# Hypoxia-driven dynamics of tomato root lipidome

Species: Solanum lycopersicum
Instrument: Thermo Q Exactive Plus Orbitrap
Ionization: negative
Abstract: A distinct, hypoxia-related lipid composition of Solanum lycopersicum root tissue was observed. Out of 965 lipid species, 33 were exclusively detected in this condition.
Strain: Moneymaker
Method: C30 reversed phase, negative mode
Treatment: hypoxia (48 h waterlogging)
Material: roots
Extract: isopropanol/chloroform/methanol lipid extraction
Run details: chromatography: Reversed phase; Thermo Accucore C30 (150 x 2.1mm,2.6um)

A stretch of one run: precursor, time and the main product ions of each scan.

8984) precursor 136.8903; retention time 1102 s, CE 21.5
**short [≤ 5 %]** 90.034, 91.886
**medium [5–30 %]** 93.033, 93.044
**tall [> 30 %]** 136.890

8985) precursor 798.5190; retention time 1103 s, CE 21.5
**medium [5–30 %]** 59.905, 65.893, 100.932, 105.110, 125.870, 370.336, 387.008, 772.163
**tall [> 30 %]** 115.919, 144.922

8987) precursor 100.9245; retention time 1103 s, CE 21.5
**short [≤ 5 %]** 57.033, 70.995
**tall [> 30 %]** 100.925

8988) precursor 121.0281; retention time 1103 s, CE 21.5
**short [≤ 5 %]** 55.166, 97.264, 97.459, 110.431
**tall [> 30 %]** 121.028

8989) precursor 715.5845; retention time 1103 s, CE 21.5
**short [≤ 5 %]** 65.944, 116.977, 198.799, 225.039, 330.966, 507.902, 582.461, 616.194
**tall [> 30 %]** 61.987

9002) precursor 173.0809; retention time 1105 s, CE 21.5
**medium [5–30 %]** 51.052, 59.012, 73.097, 99.924, 115.919, 116.927, 118.084, 145.086, 153.952
**tall [> 30 %]** 111.080, 173.081

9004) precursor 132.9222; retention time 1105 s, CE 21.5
**short [≤ 5 %]** 116.919
**medium [5–30 %]** 100.932, 132.922
**tall [> 30 %]** 115.919

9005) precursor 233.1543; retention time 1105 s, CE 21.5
**short [≤ 5 %]** 70.982, 83.049, 188.942, 200.939, 201.941
**medium [5–30 %]** 70.977
**tall [> 30 %]** 233.154

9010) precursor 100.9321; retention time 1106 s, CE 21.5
**short [≤ 5 %]** 70.968
**tall [> 30 %]** 100.932

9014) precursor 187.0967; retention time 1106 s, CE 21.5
**short [≤ 5 %]** 54.951, 68.975, 113.925, 149.123
**medium [5–30 %]** 99.924, 142.897, 143.898, 158.892, 159.893
**tall [> 30 %]** 125.096, 187.097

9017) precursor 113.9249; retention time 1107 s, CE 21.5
**short [≤ 5 %]** 59.049
**medium [5–30 %]** 97.930
**tall [> 30 %]** 68.994, 69.998, 113.925

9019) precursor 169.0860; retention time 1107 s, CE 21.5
**medium [5–30 %]** 66.987, 71.049
**tall [> 30 %]** 125.096, 169.086

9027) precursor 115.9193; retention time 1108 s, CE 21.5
**short [≤ 5 %]** 97.930
**medium [5–30 %]** 99.924
**tall [> 30 %]** 115.919

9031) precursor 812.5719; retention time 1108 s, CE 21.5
**medium [5–30 %]** 100.932
**tall [> 30 %]** 69.056, 115.919, 158.974

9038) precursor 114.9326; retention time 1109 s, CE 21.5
**short [≤ 5 %]** 61.967
**medium [5–30 %]** 97.930
**tall [> 30 %]** 68.994, 99.924, 114.933

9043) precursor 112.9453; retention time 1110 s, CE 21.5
**tall [> 30 %]** 68.994

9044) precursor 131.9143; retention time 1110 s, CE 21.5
**short [≤ 5 %]** 94.058
**medium [5–30 %]** 99.925, 100.932
**tall [> 30 %]** 115.919

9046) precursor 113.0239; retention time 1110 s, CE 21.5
**tall [> 30 %]** 68.994

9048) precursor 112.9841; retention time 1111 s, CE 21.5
**medium [5–30 %]** 112.984
**tall [> 30 %]** 68.994

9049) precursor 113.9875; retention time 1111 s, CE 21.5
**short [≤ 5 %]** 59.048
**medium [5–30 %]** 97.930, 113.987
**tall [> 30 %]** 68.994, 69.998

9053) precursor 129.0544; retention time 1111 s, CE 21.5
**medium [5–30 %]** 67.100
**tall [> 30 %]** 61.958, 71.188, 71.192, 85.028

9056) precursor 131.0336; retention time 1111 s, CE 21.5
**medium [5–30 %]** 85.064
**tall [> 30 %]** 87.043, 99.924, 113.925, 131.034

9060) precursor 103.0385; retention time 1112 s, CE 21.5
**medium [5–30 %]** 59.049, 65.924, 100.925
**tall [> 30 %]** 57.033, 103.039

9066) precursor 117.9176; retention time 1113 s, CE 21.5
**short [≤ 5 %]** 101.923
**medium [5–30 %]** 100.924
**tall [> 30 %]** 99.924, 117.918

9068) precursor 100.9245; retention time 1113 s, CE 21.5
**short [≤ 5 %]** 91.948
**tall [> 30 %]** 100.925

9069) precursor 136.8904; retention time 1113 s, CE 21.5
**short [≤ 5 %]** 75.879, 93.102, 130.874
**medium [5–30 %]** 93.033, 93.044
**tall [> 30 %]** 136.890

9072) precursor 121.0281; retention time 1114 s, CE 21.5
**short [≤ 5 %]** 59.906, 71.837, 73.515, 75.448, 77.692, 87.609, 94.028, 100.780
**medium [5–30 %]** 71.188, 71.191
**tall [> 30 %]** 121.028

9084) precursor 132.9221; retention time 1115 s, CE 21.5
**short [≤ 5 %]** 116.919
**medium [5–30 %]** 100.932, 132.922
**tall [> 30 %]** 115.919

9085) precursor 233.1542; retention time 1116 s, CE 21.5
**short [≤ 5 %]** 136.962, 166.175, 173.877, 188.941, 189.939, 201.941
**tall [> 30 %]** 233.154

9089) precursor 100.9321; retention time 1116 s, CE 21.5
**short [≤ 5 %]** 62.967
**tall [> 30 %]** 100.932

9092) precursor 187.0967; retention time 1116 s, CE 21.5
**short [≤ 5 %]** 122.022, 138.168
**medium [5–30 %]** 142.897, 143.898, 158.891
**tall [> 30 %]** 125.096, 159.893, 187.097

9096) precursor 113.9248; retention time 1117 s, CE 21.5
**short [≤ 5 %]** 57.033, 59.049
**medium [5–30 %]** 97.930
**tall [> 30 %]** 68.994, 69.998, 113.925

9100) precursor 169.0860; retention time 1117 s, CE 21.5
**medium [5–30 %]** 71.049, 83.049, 125.060
**tall [> 30 %]** 125.096, 169.086

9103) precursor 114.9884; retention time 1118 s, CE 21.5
**short [≤ 5 %]** 64.899
**medium [5–30 %]** 70.879, 70.884, 97.930
**tall [> 30 %]** 68.994, 99.924

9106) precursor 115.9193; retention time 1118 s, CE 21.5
**short [≤ 5 %]** 97.930
**medium [5–30 %]** 99.924
**tall [> 30 %]** 115.919

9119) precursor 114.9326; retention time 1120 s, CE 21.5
**medium [5–30 %]** 97.930
**tall [> 30 %]** 68.994, 99.924, 114.933

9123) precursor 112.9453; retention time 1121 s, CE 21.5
**tall [> 30 %]** 68.994

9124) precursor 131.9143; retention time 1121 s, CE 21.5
**short [≤ 5 %]** 86.038, 100.932
**medium [5–30 %]** 99.924
**tall [> 30 %]** 115.919

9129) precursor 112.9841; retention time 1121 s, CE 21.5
**medium [5–30 %]** 112.984
**tall [> 30 %]** 68.994

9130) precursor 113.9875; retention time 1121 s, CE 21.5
**short [≤ 5 %]** 59.049
**medium [5–30 %]** 97.930, 113.988
**tall [> 30 %]** 68.994, 69.998

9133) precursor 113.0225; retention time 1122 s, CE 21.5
**tall [> 30 %]** 68.994

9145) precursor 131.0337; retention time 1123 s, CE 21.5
**medium [5–30 %]** 85.064, 131.034
**tall [> 30 %]** 87.043, 99.924, 113.925

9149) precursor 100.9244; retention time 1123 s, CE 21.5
**short [≤ 5 %]** 100.903
**medium [5–30 %]** 99.924, 100.944
**tall [> 30 %]** 100.925, 100.932

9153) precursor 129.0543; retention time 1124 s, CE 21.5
**tall [> 30 %]** 62.872, 66.844, 71.189, 71.192, 73.964, 74.210, 80.660, 84.259, 85.028, 96.271, 107.531

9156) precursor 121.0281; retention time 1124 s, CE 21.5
**short [≤ 5 %]** 83.743
**medium [5–30 %]** 70.533
**tall [> 30 %]** 121.028

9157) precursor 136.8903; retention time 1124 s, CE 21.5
**short [≤ 5 %]** 69.931, 93.044
**medium [5–30 %]** 69.926, 93.033
**tall [> 30 %]** 136.890

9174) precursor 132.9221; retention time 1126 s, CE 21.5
**short [≤ 5 %]** 116.920
**medium [5–30 %]** 100.932, 132.922
**tall [> 30 %]** 115.919

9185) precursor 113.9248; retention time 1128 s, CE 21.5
**short [≤ 5 %]** 59.049
**medium [5–30 %]** 97.930
**tall [> 30 %]** 68.994, 69.998, 113.925

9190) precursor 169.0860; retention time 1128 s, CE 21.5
**medium [5–30 %]** 70.884, 71.049, 125.060
**tall [> 30 %]** 125.096, 169.086

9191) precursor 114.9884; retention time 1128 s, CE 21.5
**short [≤ 5 %]** 114.988
**medium [5–30 %]** 71.049, 97.930
**tall [> 30 %]** 68.994, 99.924

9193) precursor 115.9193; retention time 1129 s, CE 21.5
**medium [5–30 %]** 99.924
**tall [> 30 %]** 115.919

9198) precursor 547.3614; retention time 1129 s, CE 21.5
**short [≤ 5 %]** 343.705, 427.188, 443.882
**medium [5–30 %]** 68.994
**tall [> 30 %]** 69.052, 69.056, 112.984

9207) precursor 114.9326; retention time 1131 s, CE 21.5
**short [≤ 5 %]** 71.048
**medium [5–30 %]** 97.930
**tall [> 30 %]** 68.994, 99.924, 114.933

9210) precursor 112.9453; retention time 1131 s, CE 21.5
**tall [> 30 %]** 68.994

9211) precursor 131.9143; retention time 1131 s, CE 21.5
**medium [5–30 %]** 99.924, 100.932
**tall [> 30 %]** 115.919

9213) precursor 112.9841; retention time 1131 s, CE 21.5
**medium [5–30 %]** 112.984
**tall [> 30 %]** 68.994

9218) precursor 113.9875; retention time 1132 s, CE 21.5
**short [≤ 5 %]** 57.033, 59.049
**medium [5–30 %]** 97.930, 113.988
**tall [> 30 %]** 68.994, 69.998

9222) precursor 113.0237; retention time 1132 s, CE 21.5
**tall [> 30 %]** 68.994

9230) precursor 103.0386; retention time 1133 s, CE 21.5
**medium [5–30 %]** 59.049, 100.924
**tall [> 30 %]** 57.033, 103.039

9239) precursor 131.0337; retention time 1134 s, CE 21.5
**tall [> 30 %]** 87.044, 99.925, 113.925, 131.033

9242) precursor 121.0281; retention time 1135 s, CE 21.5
**short [≤ 5 %]** 51.742, 53.868, 62.814, 70.404, 78.787, 82.147
**medium [5–30 %]** 70.534
**tall [> 30 %]** 121.028

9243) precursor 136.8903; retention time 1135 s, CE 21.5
**medium [5–30 %]** 93.033, 93.044
**tall [> 30 %]** 136.890

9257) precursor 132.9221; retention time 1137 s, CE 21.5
**short [≤ 5 %]** 100.932, 116.919
**medium [5–30 %]** 132.922
**tall [> 30 %]** 115.919

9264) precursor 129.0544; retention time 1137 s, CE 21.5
**tall [> 30 %]** 70.977, 70.981, 99.925

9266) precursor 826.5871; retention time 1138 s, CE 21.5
**short [≤ 5 %]** 287.356, 646.743
**medium [5–30 %]** 69.982, 69.986, 100.932
**tall [> 30 %]** 115.919, 158.974

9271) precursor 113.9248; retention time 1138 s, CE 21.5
**short [≤ 5 %]** 59.049, 68.895
**medium [5–30 %]** 97.930
**tall [> 30 %]** 68.994, 69.998, 113.925

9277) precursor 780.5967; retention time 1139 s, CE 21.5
**short [≤ 5 %]** 281.960, 671.187
**medium [5–30 %]** 68.994, 70.015, 70.020
**tall [> 30 %]** 112.984

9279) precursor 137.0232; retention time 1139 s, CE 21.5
**medium [5–30 %]** 59.959, 75.980
**tall [> 30 %]** 93.033, 93.044, 137.023

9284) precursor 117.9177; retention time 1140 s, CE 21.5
**short [≤ 5 %]** 70.879, 101.923
**medium [5–30 %]** 70.883, 100.925
**tall [> 30 %]** 99.924, 117.918

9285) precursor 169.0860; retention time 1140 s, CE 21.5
**medium [5–30 %]** 59.012, 71.049, 92.875, 123.080
**tall [> 30 %]** 125.096, 169.086

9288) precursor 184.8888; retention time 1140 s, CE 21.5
**medium [5–30 %]** 56.025, 184.889
**tall [> 30 %]** 140.899, 141.091, 156.894

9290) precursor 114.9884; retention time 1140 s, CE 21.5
**short [≤ 5 %]** 110.053, 113.107
**medium [5–30 %]** 97.930, 114.988
**tall [> 30 %]** 68.994, 99.924

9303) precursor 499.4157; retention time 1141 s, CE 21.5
**short [≤ 5 %]** 99.109, 130.977, 281.125, 419.897
**tall [> 30 %]** 499.416

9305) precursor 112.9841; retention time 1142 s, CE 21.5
**medium [5–30 %]** 112.984
**tall [> 30 %]** 68.994
